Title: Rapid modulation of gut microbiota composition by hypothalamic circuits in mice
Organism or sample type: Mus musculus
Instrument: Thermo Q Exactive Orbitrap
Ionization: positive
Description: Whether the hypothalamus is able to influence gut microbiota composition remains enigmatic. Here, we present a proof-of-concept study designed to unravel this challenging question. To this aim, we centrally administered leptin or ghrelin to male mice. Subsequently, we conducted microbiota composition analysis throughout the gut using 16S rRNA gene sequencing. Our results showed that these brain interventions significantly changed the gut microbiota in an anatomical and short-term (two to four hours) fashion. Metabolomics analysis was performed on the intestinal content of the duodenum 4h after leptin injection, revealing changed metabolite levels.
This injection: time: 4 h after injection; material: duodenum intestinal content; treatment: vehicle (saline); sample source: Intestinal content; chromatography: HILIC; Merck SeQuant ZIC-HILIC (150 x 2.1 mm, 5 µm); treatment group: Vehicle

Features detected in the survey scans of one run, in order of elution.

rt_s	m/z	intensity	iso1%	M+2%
477	344.2273	1.1e5	-	-
477	96.0574	9.1e4	-	-
477	111.0917	8.0e4	-	-
477	377.3238	7.2e4	-	-
477	142.0862	7.1e4	-	-
477	117.0659	6.1e4	-	-
480	316.2226	1.9e6	10	-
480	316.1750	1.6e6	-	-
480	182.9850	1.2e6	-	-
480	104.0706	9.8e5	-	-
480	328.2229	7.0e5	-	-
480	758.5688	6.5e5	-	-
480	128.1070	6.3e5	-	-
480	105.0423	3.6e5	-	-
480	76.0394	3.2e5	-	-
480	350.2070	2.6e5	-	-
480	433.2466	1.9e5	-	-
480	127.0866	1.9e5	-	-
480	120.1018	1.8e5	-	-
480	113.0708	1.7e5	-	-
480	111.0553	1.6e5	-	-
480	139.0865	1.4e5	-	-
480	80.0496	1.4e5	-	-
480	197.0009	1.2e5	-	-
480	226.1185	1.2e5	-	-
480	83.0680	1.2e5	-	-
480	357.3553	1.1e5	-	-
480	224.0116	9.5e4	-	-
484	792.5892	5.0e5	-	-
484	334.1790	2.3e5	-	-
484	130.5333	9.9e4	-	-
487	346.2333	2.7e5	-	-
490	796.5834	8.1e5	43	16
490	794.6045	5.1e5	-	-
494	768.5888	1.7e6	56	-
494	86.9493	1.0e6	-	-
494	387.2597	5.9e5	-	-
494	302.2071	5.5e5	17	-
494	217.1546	4.7e5	-	-
494	768.5524	3.8e5	53	-
494	263.1388	3.6e5	-	-
494	140.0813	9.7e4	-	-
494	826.6254	5.4e4	-	-
497	87.5098	3.1e5	-	-
497	399.2596	1.7e5	-	-
497	83.0662	1.5e5	-	-
497	184.0724	1.4e5	-	-
497	184.0646	9.3e4	-	-
501	105.1099	1.8e6	-	-
501	207.1126	1.8e6	-	-
501	744.5538	2.7e5	-	-
501	116.1069	2.2e5	-	-
501	189.8909	1.9e5	-	-
504	772.5838	1.2e6	45	-
504	800.6149	9.3e5	57	-
507	861.6674	1.7e6	-	-
507	307.2220	1.6e6	-	-
507	215.1387	5.3e5	-	-
507	336.1911	4.9e5	-	-
507	76.0757	4.8e5	-	-
511	332.2174	1.6e6	-	-
511	132.0945	1.2e6	-	-
511	209.0917	8.8e5	-	-
511	263.1386	5.3e5	-	-
511	61.0286	1.4e5	-	-
514	429.2703	1.3e6	-	-
514	61.0399	1.2e6	-	-
514	373.2441	1.0e6	-	-
514	110.0198	9.2e5	-	-
514	138.1218	8.1e5	-	-
514	83.0578	7.7e5	-	-
514	288.1914	3.7e5	-	-
514	354.3363	2.1e5	-	-
517	146.9803	4.7e5	-	-
520	290.1594	1.6e6	-	-
520	811.6679	1.4e6	-	-
520	148.1331	1.2e6	-	-
520	144.9820	1.1e6	-	-
520	74.0964	1.0e6	-	-
520	240.1016	9.5e5	-	-
520	159.1126	9.2e5	-	-
520	182.9850	7.2e5	-	-
520	134.0811	6.6e5	-	-
520	533.3255	2.2e5	-	-
520	184.9855	1.2e5	-	-
523	105.1040	1.8e6	-	-
523	61.0399	1.2e6	-	-
523	403.2544	7.5e5	-	-
523	295.1650	5.2e5	-	-
523	470.2967	5.0e5	-	-
523	759.6329	4.9e5	48	-
523	161.1364	4.7e5	-	-
523	831.6943	3.4e5	-	-
523	302.1495	2.6e5	-	-
523	787.6644	2.4e5	-	-
523	205.1190	1.7e5	-	-
523	515.3187	1.7e5	-	-
523	415.2546	1.6e5	-	-
523	444.2814	1.6e5	-	-
523	488.3075	1.4e5	-	-
527	173.1284	1.9e6	-	-
527	731.6058	1.7e6	42	-
527	161.0919	1.1e6	-	-
527	78.1725	1.1e6	-	-
527	345.2127	7.3e5	-	-
527	184.0722	6.3e5	-	-
527	231.1701	5.1e5	-	-
527	141.1233	4.9e5	-	-
527	184.0646	3.5e5	-	-
527	300.1914	3.0e5	-	-
527	102.0662	2.6e5	-	-
527	155.1179	1.7e5	-	-
527	153.0659	1.1e5	-	-
527	344.2274	9.9e4	-	-
527	80.0369	8.0e4	-	-
530	359.1032	5.7e5	-	-
530	147.1146	4.1e5	-	-
530	150.0774	2.2e5	-	-
530	83.0652	1.9e5	-	-
533	84.0807	1.7e6	-	-
533	83.0630	8.2e5	-	-
533	247.1106	6.4e5	-	-
533	83.0576	6.1e5	-	-
533	359.2284	5.5e5	-	-
533	130.1087	5.5e5	-	-
533	72.0808	5.4e5	-	-
533	547.3600	3.7e5	-	-
533	719.5687	3.5e5	-	-
533	246.1333	3.0e5	-	-
533	83.0811	2.9e5	-	-
533	403.2006	2.7e5	-	-
533	130.0648	2.4e5	-	-
533	87.0440	2.1e5	-	-
533	206.1171	1.7e5	-	-
533	560.3080	1.7e5	-	-
533	69.0448	1.7e5	-	-
533	456.2819	1.3e5	-	-
533	126.0661	1.3e5	-	-
533	112.0756	1.2e5	-	-
533	264.1439	1.0e5	-	-
536	120.1018	1.4e6	-	-
536	132.1382	8.5e5	-	-
536	189.1233	4.8e5	-	-
536	389.2391	3.6e5	-	-
536	391.2003	2.3e5	-	-
536	213.9828	1.0e5	-	-
536	152.0497	9.7e4	-	-
536	83.0679	8.5e4	-	-
536	117.1024	8.0e4	-	-
536	186.1125	8.0e4	-	-
540	538.3864	1.5e6	-	-
540	552.4020	7.8e5	-	-
540	233.1494	7.7e5	-	-
540	171.1127	3.9e5	-	-
540	467.2497	1.0e5	-	-
540	431.2495	1.0e5	-	-
543	630.3081	5.0e5	-	-
543	134.1175	4.4e5	-	-
543	83.0405	3.2e5	-	-
543	433.2657	2.7e5	-	-
546	480.3444	1.0e6	31	-
546	518.3238	5.5e5	36	-
546	119.0896	5.0e5	-	-
546	508.3400	2.4e5	-	-
546	320.1702	1.4e5	-	-
546	423.2237	9.9e4	-	-
549	155.0687	1.8e6	-	-
549	158.0679	1.7e6	-	-
549	104.0529	1.3e6	-	-
549	141.1134	1.2e6	-	-
549	151.0580	1.0e6	-	-
549	172.0967	8.8e5	-	-
549	102.0550	6.5e5	-	-
549	468.3086	6.3e5	-	-
549	267.1336	5.6e5	-	-
549	147.0765	5.0e5	-	-
549	130.0498	4.7e5	-	-
549	151.0553	4.3e5	-	-
549	109.0633	4.3e5	-	-
549	250.1283	2.6e5	-	-
549	84.0444	1.4e5	-	-
549	170.0923	7.2e4	-	-
553	64.0160	8.8e5	-	-
553	177.0434	5.9e5	-	-
553	179.0405	5.0e5	-	-
553	103.0945	4.7e5	-	-
553	187.1077	4.7e5	-	-
553	713.0673	4.5e5	-	-
553	711.0697	4.5e5	-	-
553	181.0375	2.1e5	-	-
553	506.3606	1.8e5	-	-
553	340.0467	1.8e5	-	-
553	338.0501	1.7e5	-	-
553	130.0610	1.6e5	-	-
553	114.0550	1.5e5	-	-
553	194.0481	1.3e5	-	-
553	184.9329	7.0e4	-	-
553	167.0819	4.5e4	-	-
553	400.3204	4.3e4	-	-
556	120.0667	5.7e5	-	-
556	60.0811	5.6e5	-	-
556	120.1382	5.4e5	-	-
556	120.0941	3.5e5	-	-
556	274.1757	2.7e5	-	-
556	502.2865	1.8e5	-	-
556	474.2914	8.5e4	-	-
556	282.2790	6.4e4	-	-
556	99.0553	6.2e4	-	-
556	109.0717	6.2e4	-	-
559	202.1185	1.3e6	10	-
559	470.3334	6.8e5	-	-
559	297.1440	4.1e5	-	-
559	74.0600	2.5e5	-	-
559	286.1757	2.5e5	-	-
559	352.1864	2.4e5	-	-
559	130.1085	2.1e5	-	-
559	430.2653	2.0e5	-	-
559	389.2390	1.8e5	-	-
559	444.2808	1.7e5	-	-
559	116.0934	1.7e5	-	-
559	460.2763	1.7e5	-	-
559	119.1179	1.6e5	-	-
559	172.9563	1.3e5	-	-
559	417.2338	8.2e4	-	-
559	371.2288	6.9e4	-	-
559	92.0368	6.9e4	-	-
559	181.0971	6.8e4	-	-
559	182.1173	6.3e4	-	-
562	120.0657	1.1e6	-	-
562	120.1370	9.2e5	-	-
562	144.0654	6.3e5	-	-
562	120.1090	6.2e5	-	-
562	318.2020	5.6e5	-	-
562	281.1493	3.7e5	-	-
562	129.1022	3.2e5	-	-
562	383.2284	3.2e5	-	-
562	232.1178	2.0e5	-	-
562	102.0884	1.8e5	-	-
562	180.1017	1.7e5	-	-
562	401.2385	1.6e5	-	-
562	166.0805	1.3e5	-	-
562	300.2014	1.3e5	-	-
562	67.0292	1.2e5	-	-
562	421.2105	1.1e5	-	-
562	101.0711	8.6e4	-	-
562	340.1859	7.9e4	-	-
562	180.9896	7.5e4	-	-
562	132.0768	6.8e4	-	-
562	149.0460	6.4e4	-	-
562	97.0634	5.3e4	-	-
562	166.1227	4.1e4	-	-
565	261.1442	1.6e6	12	-
565	329.1274	1.5e6	-	-
565	144.9821	1.0e6	-	-
565	182.9850	8.9e5	-	-
565	114.0915	6.6e5	-	-
565	131.0814	6.2e5	-	-
565	316.1863	5.6e5	-	-
565	211.0746	4.5e5	-	-
565	345.2127	4.2e5	-	-
565	304.1862	3.7e5	-	-
565	407.2285	2.9e5	-	-
565	419.2501	1.9e5	-	-
565	81.0472	1.6e5	-	-
565	350.1712	1.5e5	-	-
565	143.0814	1.4e5	-	-
565	330.2019	1.1e5	-	-
565	521.5117	1.0e5	-	-
565	184.9854	1.0e5	-	-
565	130.1227	6.2e4	-	-
565	105.0739	4.6e4	-	-
569	176.1645	1.7e6	-	-
569	84.0808	9.4e5	-	-
569	74.0601	7.2e5	-	-
569	375.2233	5.1e5	-	-
569	215.1389	4.0e5	-	-
569	111.0554	3.5e5	-	-
569	186.1124	3.2e5	-	-
569	129.0659	3.0e5	-	-
569	176.1280	2.7e5	-	-
569	128.0817	2.3e5	-	-
569	130.1087	2.3e5	-	-
569	446.2605	2.1e5	-	-
569	357.2127	1.9e5	-	-
569	461.2603	1.9e5	-	-
569	197.0008	1.5e5	-	-
569	105.1042	1.2e5	-	-
569	377.1842	1.1e5	-	-
569	75.0553	6.7e4	-	-
569	86.0236	5.6e4	-	-
572	87.0441	8.1e5	-	-
572	373.2444	5.2e5	-	-
572	283.1286	3.1e5	-	-
572	190.1074	2.6e5	-	-
572	131.1624	1.1e5	-	-
572	456.2811	1.1e5	-	-
572	85.0276	9.7e4	-	-
572	132.0614	7.0e4	-	-
575	118.0920	1.6e6	15	41
575	145.1336	2.0e5	-	-
575	62.0363	1.2e5	-	-
575	501.3029	1.0e5	-	-
575	296.1320	7.6e4	-	-
575	104.1356	6.9e4	-	-
578	73.0842	1.0e6	-	-
578	136.0427	7.6e5	-	-
578	561.3240	7.4e5	-	-
578	123.1027	7.1e5	-	-
578	159.1127	5.7e5	-	-
578	782.5696	3.7e5	-	-
578	126.1041	3.5e5	-	-
578	273.1076	3.4e5	-	-
578	387.2234	3.2e5	-	-
578	430.2656	2.7e5	-	-
578	416.2498	2.7e5	-	-
578	142.0863	2.6e5	-	-
578	212.0738	2.4e5	-	-
578	125.1066	2.1e5	-	-
578	247.1287	1.9e5	-	-
578	290.1609	1.7e5	-	-
578	141.1022	1.7e5	-	-
578	380.2287	1.5e5	-	-
578	83.0491	1.5e5	-	-
578	531.3116	1.1e5	-	-
578	224.0115	1.0e5	-	-
578	494.2592	9.7e4	-	-
578	98.0600	9.7e4	-	-
578	140.0818	9.6e4	-	-
578	382.1966	9.3e4	-	-
578	181.9881	8.8e4	-	-
578	179.0637	8.3e4	-	-
578	173.1285	8.2e4	-	-
578	811.6014	7.6e4	-	-
578	102.1278	7.6e4	-	-
578	96.0444	7.3e4	-	-
578	181.1335	5.3e4	-	-
582	76.0754	1.9e6	-	-
582	233.1494	1.0e6	8	-
582	345.2128	8.8e5	-	-
582	88.0393	4.3e5	-	-
582	294.1809	3.0e5	-	-
582	359.2282	2.2e5	-	-
582	171.1491	2.0e5	-	-
582	108.0575	1.4e5	-	-
582	125.0708	1.4e5	-	-
582	357.3551	1.3e5	-	-
582	70.0652	1.1e5	-	-
582	156.1383	9.1e4	-	-
582	126.0341	8.2e4	-	-
582	184.0735	8.1e4	-	-
582	110.0545	7.9e4	-	-
582	376.1858	7.8e4	-	-
582	100.1121	7.2e4	-	-
582	106.0686	7.0e4	-	-
582	95.0562	4.3e4	-	-
585	246.1446	1.6e6	-	-
585	116.0706	1.1e6	11	16
585	399.2712	4.5e5	-	-
585	136.0869	2.1e5	-	-
585	194.1174	1.9e5	-	-
585	242.1495	1.5e5	-	-
585	486.2912	9.7e4	-	-
585	217.1181	8.0e4	-	-
588	148.0604	1.4e6	-	-
588	279.1337	1.3e6	-	-
588	280.1290	1.3e6	-	-
588	77.0791	1.1e6	-	-
588	74.0965	1.1e6	-	-
588	221.0954	9.6e5	-	-
588	295.1285	5.5e5	-	-
588	261.1442	4.3e5	-	-
588	547.3083	3.9e5	-	-
588	116.0818	3.2e5	-	-
588	462.2373	2.9e5	-	-
588	304.1753	2.4e5	-	-
588	139.0502	2.2e5	-	-
588	334.1969	2.2e5	-	-
588	401.2754	1.6e5	-	-
588	127.0865	1.3e5	-	-
588	175.1074	1.2e5	-	-
588	132.0655	8.8e4	-	-
588	338.1705	8.0e4	-	-
588	487.2872	7.0e4	-	-
588	212.1492	6.4e4	-	-
591	290.1707	8.1e5	-	-
591	294.1445	4.5e5	-	-
591	146.0811	1.5e5	-	-
591	139.0866	1.2e5	-	-
591	82.0526	1.1e5	-	-
591	195.0876	9.2e4	-	-
594	121.0646	6.3e5	-	-
594	62.0603	4.3e5	-	-
594	332.1811	2.9e5	-	-
594	120.0557	2.6e5	-	-
594	317.1813	1.9e5	-	-
594	102.0663	1.7e5	-	-
594	403.2182	1.3e5	-	-
598	146.9803	5.7e5	-	-
598	331.1972	4.3e5	-	-
598	152.0704	3.5e5	-	-
